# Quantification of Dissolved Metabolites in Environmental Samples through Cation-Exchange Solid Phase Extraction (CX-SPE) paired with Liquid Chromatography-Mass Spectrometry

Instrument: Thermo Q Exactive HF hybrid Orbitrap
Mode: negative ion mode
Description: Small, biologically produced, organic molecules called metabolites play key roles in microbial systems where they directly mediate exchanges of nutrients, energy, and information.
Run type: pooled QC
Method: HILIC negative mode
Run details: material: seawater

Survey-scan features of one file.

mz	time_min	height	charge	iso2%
119.034	2.44	6.4e4	-	-
166.014	2.44	6.0e4	-	-
171.029	2.44	3.8e4	-	-
161.893	2.44	3.6e4	-	-
167.053	2.45	1.8e5	-	-
156.996	2.45	1.6e5	-	-
116.959	2.45	4.1e4	-	-
139.975	2.45	4.0e4	-	-
140.985	2.45	3.5e4	-	-
235.954	2.47	6.3e4	-	-
147.056	2.50	3.7e4	-	-
212.020	2.52	4.2e4	-	-
189.041	2.52	3.8e4	-	-
272.019	2.55	1.5e5	-	-
173.957	2.55	7.5e4	-	-
261.114	2.55	3.9e4	-	-
119.016	2.56	6.5e4	-	-
135.970	2.56	3.8e4	-	-
205.073	2.56	3.6e4	-	-
174.954	2.58	5.3e4	-	-
272.884	2.58	4.0e4	-	-
167.997	2.59	2.5e5	-	-
61.017	2.59	1.6e5	-	-
227.184	2.59	4.9e4	-	-
108.995	2.59	3.3e4	-	-
208.934	2.61	1.4e5	-	-
124.001	2.61	3.4e4	-	-
146.965	2.63	5.7e4	-	-
170.060	2.63	4.3e4	-	-
215.069	2.63	3.4e4	-	-
123.011	2.64	1.5e5	-	-
232.925	2.64	5.6e4	-	-
228.070	2.64	3.6e4	-	-
76.003	2.67	5.7e4	-	-
255.100	2.67	4.7e4	-	-
176.094	2.67	4.4e4	-	-
240.089	2.67	4.0e4	-	-
181.051	2.67	3.9e4	-	-
125.899	2.69	4.6e4	-	-
185.986	2.70	5.4e4	-	-
169.014	2.72	7.1e4	-	-
195.906	2.72	5.9e4	-	-
286.913	2.74	4.4e4	-	-
212.017	2.75	5.6e4	-	-
159.030	2.75	4.6e4	-	-
94.997	2.75	3.4e4	-	-
123.011	2.77	2.3e5	-	-
131.070	2.77	1.4e5	-	-
326.188	2.77	4.2e4	-	-
277.060	2.77	3.6e4	-	-
203.093	2.78	1.0e5	-	-
158.072	2.78	9.3e4	-	-
146.054	2.78	7.2e4	-	-
201.089	2.78	6.1e4	-	-
229.084	2.78	5.7e4	-	-
122.054	2.78	5.3e4	-	-
162.030	2.78	4.9e4	-	-
252.101	2.78	4.6e4	-	-
242.105	2.78	4.2e4	-	-
119.036	2.78	4.2e4	-	-
226.074	2.78	4.1e4	-	-
419.187	2.78	4.1e4	-	-
178.073	2.78	4.0e4	-	-
158.035	2.78	3.7e4	-	-
126.066	2.78	3.6e4	-	-
177.078	2.80	2.2e5	-	-
172.062	2.80	2.0e5	-	-
116.024	2.80	1.9e5	-	-
123.067	2.80	1.7e5	-	-
190.073	2.80	1.4e5	-	-
200.094	2.80	1.4e5	-	-
216.089	2.80	1.2e5	-	-
225.089	2.80	1.1e5	-	-
109.051	2.80	1.0e5	-	-
160.062	2.80	8.9e4	-	-
120.019	2.80	7.8e4	-	-
146.046	2.80	6.5e4	-	-
151.051	2.80	5.8e4	-	-
152.035	2.80	4.4e4	-	-
192.089	2.80	4.1e4	-	-
275.093	2.80	4.0e4	-	-
160.070	2.80	3.8e4	-	-
118.926	2.80	3.7e4	-	-
108.044	2.80	3.7e4	-	-
134.054	2.80	3.6e4	-	-
223.074	2.81	5.7e4	-	-
125.071	2.81	5.3e4	-	-
154.061	2.81	4.0e4	-	-
214.109	2.81	3.5e4	-	-
124.990	2.83	4.3e4	-	-
173.035	2.83	4.2e4	-	-
87.019	2.83	3.7e4	-	-
392.997	2.83	3.6e4	-	-
212.019	2.84	5.9e4	-	-
166.014	2.84	4.8e4	-	-
239.093	2.84	4.0e4	-	-
134.864	2.86	2.4e5	-	-
167.053	2.88	1.4e5	-	-
136.862	2.88	1.3e5	-	-
210.079	2.88	1.3e5	-	-
135.030	2.88	9.7e4	-	-
346.872	2.88	8.6e4	-	-
123.019	2.88	6.7e4	-	-
95.060	2.88	6.7e4	-	-
227.177	2.88	5.8e4	-	-
99.055	2.88	5.2e4	-	-
101.035	2.88	4.6e4	-	-
78.973	2.88	4.0e4	-	-
171.831	2.89	1.4e5	-	-
203.869	2.89	1.3e5	-	-
212.835	2.89	1.1e5	-	-
130.930	2.89	7.0e4	-	-
348.870	2.89	6.8e4	-	-
127.896	2.89	6.5e4	-	-
82.960	2.89	5.2e4	-	-
105.935	2.89	5.2e4	-	-
167.836	2.91	2.5e5	-	-
169.834	2.91	2.5e5	-	-
61.116	2.91	2.2e5	-	-
205.867	2.91	1.2e5	-	-
214.833	2.91	9.9e4	-	-
61.998	2.91	8.0e4	-	-
216.831	2.91	5.3e4	-	-
91.039	2.91	5.2e4	-	-
132.928	2.91	5.1e4	-	-
140.396	2.91	4.6e4	-	-
173.829	2.91	4.4e4	-	-
139.536	2.91	4.0e4	-	-
560.877	2.91	3.5e4	-	-
125.899	2.92	2.1e5	-	-
223.798	2.92	1.1e5	-	-
158.046	2.92	1.0e5	-	-
92.032	2.92	9.9e4	-	-
191.094	2.92	9.6e4	-	-
152.046	2.92	7.9e4	-	-
239.105	2.92	7.3e4	-	-
221.801	2.92	7.1e4	-	-
117.020	2.92	6.5e4	-	-
224.944	2.92	5.9e4	-	-
227.172	2.92	5.9e4	-	-
83.043	2.92	5.5e4	-	-
147.056	2.92	5.3e4	-	-
172.051	2.92	4.8e4	-	-
251.105	2.92	4.6e4	-	-
112.051	2.92	4.6e4	-	-
132.020	2.92	4.6e4	-	-
187.081	2.92	4.6e4	-	-
137.071	2.92	4.5e4	-	-
269.249	2.92	4.4e4	-	-
131.043	2.92	4.1e4	-	-
250.145	2.92	3.8e4	-	-
285.271	2.92	3.4e4	-	-
140.962	2.94	1.2e5	-	-
81.952	2.94	1.0e5	-	-
302.922	2.94	9.5e4	-	-
338.993	2.94	9.2e4	-	-
208.042	2.94	4.6e4	-	-
527.983	2.94	4.3e4	-	-
228.205	2.94	3.8e4	-	-
134.071	2.95	2.3e5	-	-
67.029	2.95	1.9e5	-	-
94.029	2.95	1.6e5	-	-
167.053	2.95	1.4e5	-	-
161.046	2.95	1.2e5	-	-
104.024	2.95	1.2e5	-	-
104.993	2.95	8.3e4	-	-
155.035	2.95	7.4e4	-	-
146.046	2.95	7.0e4	-	-
193.073	2.95	6.4e4	-	-
528.005	2.95	6.0e4	-	-
122.962	2.95	5.7e4	-	-
115.939	2.95	4.9e4	-	-
257.240	2.95	4.8e4	-	-
126.030	2.95	3.5e4	-	-
97.947	2.97	5.3e4	-	-
312.173	2.97	5.1e4	-	-
95.968	2.97	3.6e4	-	-
148.070	2.98	4.2e4	-	-
61.017	3.00	1.5e5	-	-
113.035	3.00	1.2e5	-	-
96.044	3.00	5.3e4	-	-
172.070	3.00	4.6e4	-	-
201.023	3.02	8.2e4	-	-
160.076	3.05	4.0e4	-	-
177.078	3.06	2.4e5	-	-
108.019	3.06	2.4e5	-	-
93.008	3.06	2.3e5	-	-
162.078	3.06	2.0e5	-	-
121.040	3.06	2.0e5	-	-
69.008	3.06	1.8e5	-	-
134.071	3.06	1.8e5	-	-
89.013	3.06	1.6e5	-	-
202.073	3.06	1.4e5	-	-
165.078	3.06	1.3e5	-	-
76.987	3.06	1.3e5	-	-
107.037	3.06	1.2e5	-	-
110.043	3.06	1.1e5	-	-
94.040	3.06	1.1e5	-	-
84.019	3.06	9.8e4	-	-
74.024	3.06	9.6e4	-	-
